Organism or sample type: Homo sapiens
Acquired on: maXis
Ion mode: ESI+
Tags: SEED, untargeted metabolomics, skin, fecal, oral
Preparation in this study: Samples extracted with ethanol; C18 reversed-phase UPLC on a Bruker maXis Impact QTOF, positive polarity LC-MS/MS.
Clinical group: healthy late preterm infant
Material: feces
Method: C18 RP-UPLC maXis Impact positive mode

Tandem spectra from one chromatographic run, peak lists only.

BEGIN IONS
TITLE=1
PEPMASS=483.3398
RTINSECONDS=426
310.320 17
341.316 100
342.319 24
END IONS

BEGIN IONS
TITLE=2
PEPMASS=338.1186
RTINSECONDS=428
67.057 18
95.088 20
105.038 29
119.090 16
123.122 16
133.106 15
135.120 16
150.989 17
165.074 16
167.026 22
173.123 15
207.061 16
273.110 23
285.183 26
303.195 48
338.118 100
END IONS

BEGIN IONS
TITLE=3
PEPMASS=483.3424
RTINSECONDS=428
85.104 5
89.064 4
105.037 5
121.069 6
133.092 4
155.013 7
303.193 4
310.322 23
311.326 6
334.109 4
341.316 100
342.321 22
375.197 9
480.965 5
481.297 5
END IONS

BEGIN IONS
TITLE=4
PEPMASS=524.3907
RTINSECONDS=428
86.100 4
104.111 24
125.005 6
184.080 100
185.084 6
341.318 5
506.379 4
524.391 21
END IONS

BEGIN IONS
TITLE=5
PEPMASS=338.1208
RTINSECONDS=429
303.193 38
338.121 100
END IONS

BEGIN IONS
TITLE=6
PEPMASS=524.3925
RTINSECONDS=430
86.100 5
104.112 26
125.005 6
184.081 100
185.084 6
341.319 5
506.382 5
524.393 19
END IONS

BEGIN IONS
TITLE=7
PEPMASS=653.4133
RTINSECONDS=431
336.192 5
337.118 100
337.195 26
338.121 20
338.201 5
353.210 9
354.208 5
355.208 92
356.211 17
357.246 5
369.188 13
373.219 7
651.442 11
653.414 68
END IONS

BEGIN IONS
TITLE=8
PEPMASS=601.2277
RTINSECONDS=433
85.104 2
89.063 2
97.106 2
133.091 4
135.122 2
139.117 3
149.138 3
153.134 3
157.128 2
163.155 2
167.149 2
171.145 2
177.171 2
181.166 2
191.187 2
195.182 2
209.198 2
213.195 2
233.087 17
234.090 3
247.252 9
248.256 2
261.119 2
265.263 13
266.267 3
283.275 17
284.278 3
285.255 2
341.319 5
365.149 2
381.110 18
382.113 4
479.186 12
480.190 4
599.383 2
601.227 100
END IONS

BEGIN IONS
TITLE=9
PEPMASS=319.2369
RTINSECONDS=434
106.042 5
112.997 5
131.007 23
149.018 32
149.066 16
150.067 7
151.074 5
167.028 15
207.062 8
223.055 13
227.118 5
233.080 4
251.089 8
259.098 6
259.134 4
267.175 10
285.188 39
285.258 4
303.196 100
304.203 12
319.234 4
END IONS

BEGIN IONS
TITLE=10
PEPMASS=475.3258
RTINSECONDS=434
71.090 3
85.105 5
87.049 4
89.064 7
112.032 15
121.039 5
131.008 8
133.091 4
144.082 4
149.018 14
167.029 10
177.119 6
211.212 4
217.136 22
223.059 17
226.143 8
251.091 6
267.172 5
277.111 4
285.076 4
285.184 7
285.258 6
303.197 41
304.200 8
321.205 7
322.240 32
322.741 14
328.172 5
359.224 27
360.231 5
377.235 18
378.235 4
472.317 31
472.818 22
473.364 41
475.326 100
END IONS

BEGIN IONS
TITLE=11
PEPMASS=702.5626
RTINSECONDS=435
71.090 6
85.105 8
87.047 6
89.064 47
99.121 5
113.137 9
117.096 4
121.070 4
127.153 8
131.075 6
133.091 100
134.095 7
175.105 4
177.119 44
184.080 7
221.146 16
265.176 5
271.275 6
315.303 9
363.263 5
365.151 22
372.257 10
375.265 4
399.087 4
407.073 5
503.329 9
685.536 20
686.545 10
699.446 8
700.449 5
702.563 42
END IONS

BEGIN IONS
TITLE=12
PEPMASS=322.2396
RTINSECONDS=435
81.072 6
95.091 11
112.033 8
131.007 35
135.123 6
149.017 43
167.030 22
223.056 24
267.171 5
285.183 21
303.195 100
304.195 11
320.208 6
END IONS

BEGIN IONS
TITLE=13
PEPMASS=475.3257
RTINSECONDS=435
85.104 4
89.064 10
112.033 6
131.004 4
133.091 16
149.020 4
167.027 4
177.120 8
217.135 6
223.058 8
251.089 4
303.197 15
321.208 4
322.241 7
322.741 4
359.224 7
377.231 8
472.314 30
472.821 26
473.362 88
475.325 100
END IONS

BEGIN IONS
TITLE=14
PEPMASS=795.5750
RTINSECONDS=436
89.064 1
133.091 1
177.120 1
792.505 1
792.628 1
793.505 1
795.575 100
END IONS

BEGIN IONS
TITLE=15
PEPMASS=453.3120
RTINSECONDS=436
73.023 3
85.106 4
89.065 10
102.071 3
105.036 3
133.091 8
149.065 6
163.036 3
177.115 3
189.049 3
207.057 3
233.083 2
251.066 4
251.088 9
274.193 3
275.099 2
277.105 4
303.194 3
331.167 3
333.159 4
333.208 3
365.154 3
428.291 7
450.303 49
450.804 35
451.301 16
453.311 100
END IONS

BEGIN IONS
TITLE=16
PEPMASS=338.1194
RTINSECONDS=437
95.087 40
100.995 24
105.038 21
163.032 33
189.052 19
205.097 41
207.061 93
227.117 20
233.079 22
249.123 23
251.088 55
277.107 78
303.193 20
318.216 29
321.136 38
338.118 100
END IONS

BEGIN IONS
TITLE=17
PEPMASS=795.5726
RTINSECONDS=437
133.090 1
792.622 1
793.511 1
793.560 1
795.572 100
END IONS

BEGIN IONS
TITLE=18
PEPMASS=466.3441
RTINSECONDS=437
89.063 6
133.092 8
155.016 12
294.326 100
295.329 26
312.336 26
313.339 5
392.306 9
448.332 6
463.325 11
464.324 5
466.344 16
END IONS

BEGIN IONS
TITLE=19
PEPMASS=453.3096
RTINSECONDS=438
89.064 19
133.091 12
149.064 5
151.087 4
177.119 6
205.057 4
207.060 8
221.146 4
223.068 4
233.079 6
251.066 3
251.093 7
274.185 5
277.104 7
289.177 4
303.120 4
321.137 4
428.287 5
428.795 3
450.300 57
450.803 49
451.304 16
451.798 5
453.310 100
END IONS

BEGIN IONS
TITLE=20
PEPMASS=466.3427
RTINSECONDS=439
89.063 11
133.090 14
155.015 5
177.118 5
294.324 100
295.328 24
312.335 24
313.340 6
392.303 6
448.333 6
463.321 8
466.340 11
END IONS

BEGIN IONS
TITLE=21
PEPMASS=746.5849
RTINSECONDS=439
71.089 5
85.104 10
87.046 5
89.063 47
99.122 6
117.095 5
125.138 4
127.152 10
131.074 5
133.090 100
134.093 9
175.100 6
177.118 56
178.121 5
183.216 13
221.145 16
227.244 11
265.172 8
271.269 10
315.301 12
397.254 4
547.348 7
729.558 26
730.563 16
743.471 5
746.584 51
END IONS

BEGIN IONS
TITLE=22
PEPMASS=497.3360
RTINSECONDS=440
85.104 2
89.063 8
133.090 9
144.081 3
166.095 2
177.119 4
184.079 4
221.145 2
251.087 2
277.102 3
289.172 3
311.199 5
312.195 2
329.210 3
333.200 3
375.212 1
419.234 2
459.307 1
472.314 1
481.285 1
494.326 18
494.830 11
495.332 6
495.827 1
497.335 100
END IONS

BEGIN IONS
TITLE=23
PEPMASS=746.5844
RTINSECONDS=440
85.104 13
87.048 4
89.063 44
99.120 5
113.135 7
117.095 10
127.152 6
131.073 6
133.090 100
134.094 9
161.124 5
175.101 6
177.118 58
178.121 6
183.218 15
184.079 6
221.145 12
227.246 4
265.170 6
271.274 8
309.199 5
315.299 8
547.347 8
729.561 25
730.557 12
743.476 5
746.584 57
END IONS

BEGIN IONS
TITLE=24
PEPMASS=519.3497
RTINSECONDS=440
89.063 4
133.091 8
177.117 7
333.196 3
516.342 16
516.844 13
517.387 70
519.349 100
END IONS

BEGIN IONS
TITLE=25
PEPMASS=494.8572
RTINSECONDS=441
85.105 17
89.062 78
102.072 10
103.043 10
124.085 10
133.089 100
144.082 18
177.117 42
184.077 17
207.058 23
221.146 13
233.077 11
289.171 17
311.199 25
329.210 15
333.202 14
334.105 10
375.211 16
377.227 14
421.249 11
472.315 22
473.315 10
492.318 15
492.816 10
493.325 11
END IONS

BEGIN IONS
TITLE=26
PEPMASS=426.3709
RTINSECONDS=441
85.032 93
86.035 4
144.105 10
251.084 5
265.262 4
309.288 33
310.294 6
367.294 7
426.371 100
END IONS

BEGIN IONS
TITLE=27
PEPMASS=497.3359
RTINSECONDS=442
71.091 2
89.063 6
133.090 9
144.083 2
166.099 2
177.116 4
184.077 2
251.086 3
261.118 1
289.169 1
311.198 2
329.210 2
333.203 2
355.226 1
375.210 2
377.223 2
472.309 2
494.325 20
494.828 15
495.328 6
495.822 2
497.335 100
END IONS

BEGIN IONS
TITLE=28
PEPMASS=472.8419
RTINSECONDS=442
71.088 15
80.059 12
85.105 17
87.048 14
89.063 32
117.098 18
133.089 100
134.095 10
144.082 17
166.094 17
177.116 49
207.062 10
225.069 10
233.080 10
251.087 13
277.108 15
296.205 12
318.218 16
333.197 22
377.226 12
450.292 21
450.798 10
470.301 11
471.335 12
END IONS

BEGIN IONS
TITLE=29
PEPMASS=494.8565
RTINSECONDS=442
85.106 20
87.047 10
89.063 54
105.038 10
124.082 11
133.091 100
144.082 26
166.096 10
177.117 16
184.079 22
289.169 14
311.198 14
333.199 20
355.225 14
419.235 10
459.316 11
472.314 15
492.323 13
492.824 9
493.325 15
END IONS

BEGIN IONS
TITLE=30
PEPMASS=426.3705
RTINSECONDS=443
85.032 100
144.105 18
207.061 5
251.087 5
265.262 4
309.289 11
355.226 6
367.295 11
373.239 5
406.275 4
426.371 99
END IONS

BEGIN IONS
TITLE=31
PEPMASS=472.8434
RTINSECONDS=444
85.104 17
87.048 14
89.062 50
133.090 100
144.081 19
177.115 50
207.060 20
233.080 17
251.085 21
261.111 17
277.104 18
318.215 12
333.198 15
355.233 17
377.221 15
419.242 14
450.301 25
471.342 22
END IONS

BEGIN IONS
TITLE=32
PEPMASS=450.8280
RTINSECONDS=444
71.088 25
85.105 40
89.063 100
133.090 99
149.068 21
169.059 19
177.118 55
207.061 30
251.087 49
277.107 56
289.168 34
296.201 30
355.224 22
377.234 19
385.324 49
419.237 36
428.277 26
428.786 54
END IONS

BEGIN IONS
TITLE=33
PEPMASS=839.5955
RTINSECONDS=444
89.063 1
133.090 2
177.117 1
501.279 1
835.643 1
836.650 1
839.596 100
END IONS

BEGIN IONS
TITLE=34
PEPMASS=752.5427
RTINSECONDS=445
751.540 100
752.544 38
END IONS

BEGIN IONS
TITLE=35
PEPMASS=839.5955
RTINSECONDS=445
89.063 1
133.090 1
177.117 1
501.277 2
835.643 1
836.648 1
839.595 100
END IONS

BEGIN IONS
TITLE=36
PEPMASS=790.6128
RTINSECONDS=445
71.087 5
85.104 10
87.047 7
89.062 50
111.121 5
113.136 6
117.094 9
127.153 12
131.075 8
133.090 100
134.094 6
141.167 6
161.123 6
175.101 6
177.117 56
178.119 5
183.216 20
184.078 17
221.145 16
222.148 4
227.243 7
265.172 10
271.270 12
309.197 4
315.298 14
316.299 4
591.372 6
773.585 23
774.595 8
787.495 5
790.612 71
END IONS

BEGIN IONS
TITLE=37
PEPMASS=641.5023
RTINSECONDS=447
89.063 6
133.090 11
177.118 4
325.208 100
326.212 16
337.115 74
338.118 13
END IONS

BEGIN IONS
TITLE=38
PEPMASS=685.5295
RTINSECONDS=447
71.088 10
85.104 13
87.048 5
89.062 58
97.104 5
99.120 4
113.136 9
117.093 12
127.152 12
131.072 5
133.089 100
134.095 13
177.117 68
178.119 6
183.217 15
184.080 5
221.146 11
227.244 6
265.173 4
271.273 8
321.134 4
325.209 7
503.320 6
619.455 4
651.410 5
682.456 7
683.437 7
683.924 5
685.527 8
END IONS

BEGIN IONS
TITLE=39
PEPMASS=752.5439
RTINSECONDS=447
751.540 100
752.543 36
END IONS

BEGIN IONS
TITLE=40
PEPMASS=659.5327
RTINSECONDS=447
85.105 10
89.063 42
99.121 4
113.136 6
127.151 7
131.074 5
133.090 100
134.093 6
177.118 48
183.215 14
221.144 10
227.242 7
265.173 5
271.269 9
315.298 10
355.294 10
459.296 13
641.504 22
642.506 9
659.529 12
END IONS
